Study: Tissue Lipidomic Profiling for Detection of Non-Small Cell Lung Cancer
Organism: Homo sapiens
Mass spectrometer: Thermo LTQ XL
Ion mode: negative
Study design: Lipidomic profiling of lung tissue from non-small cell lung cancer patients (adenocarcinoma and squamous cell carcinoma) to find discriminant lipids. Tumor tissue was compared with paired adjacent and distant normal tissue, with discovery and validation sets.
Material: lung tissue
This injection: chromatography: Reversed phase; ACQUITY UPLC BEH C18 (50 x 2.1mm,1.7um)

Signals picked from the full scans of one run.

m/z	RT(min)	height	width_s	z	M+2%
742.5740	13.37	1.6e5	13	1	-
808.6637	13.37	1.6e5	8	1	-
912.6686	13.37	1.2e5	21	-	-
697.6170	13.37	1.1e5	32	-	-
481.3315	13.37	9.4e4	16	-	-
158.9770	13.37	4.2e4	19	-	-
367.2633	13.39	2.0e5	23	1	-
864.5685	13.39	2.0e5	33	1	-
835.6241	13.39	1.9e5	16	-	-
792.6124	13.39	1.9e5	21	1	-
191.0185	13.39	1.7e5	36	-	-
899.6457	13.39	1.7e5	62	1	-
775.9501	13.39	1.6e5	23	2	-
808.6131	13.39	1.2e5	12	-	-
889.5757	13.39	7.6e4	31	-	-
460.3294	13.39	5.9e4	36	-	-
880.6084	13.39	5.8e4	19	-	-
936.5785	13.39	5.3e4	11	-	-
968.6501	13.39	5.3e4	12	-	-
716.5549	13.39	5.2e4	14	-	-
618.5824	13.39	4.6e4	27	-	-
145.9981	13.41	5.2e5	166	-	-
1166.7767	13.41	3.3e5	9	1	33
783.9656	13.41	3.1e5	10	2	-
805.5802	13.41	3.0e5	26	-	-
1185.7345	13.41	2.7e5	12	1	-
794.5687	13.41	2.7e5	42	-	-
781.5935	13.41	2.7e5	21	-	-
886.6522	13.41	1.8e5	18	1	-
773.5333	13.41	1.7e5	22	-	-
798.6536	13.41	1.7e5	33	1	-
610.5400	13.41	1.5e5	28	-	-
423.3260	13.41	1.4e5	28	-	-
782.6495	13.41	1.3e5	9	1	-
769.9504	13.41	1.1e5	19	2	-
703.5466	13.41	9.7e4	28	-	-
918.6205	13.41	9.5e4	25	1	-
892.6047	13.41	9.1e4	24	1	-
627.5586	13.41	8.5e4	12	-	-
622.5768	13.41	7.8e4	19	-	-
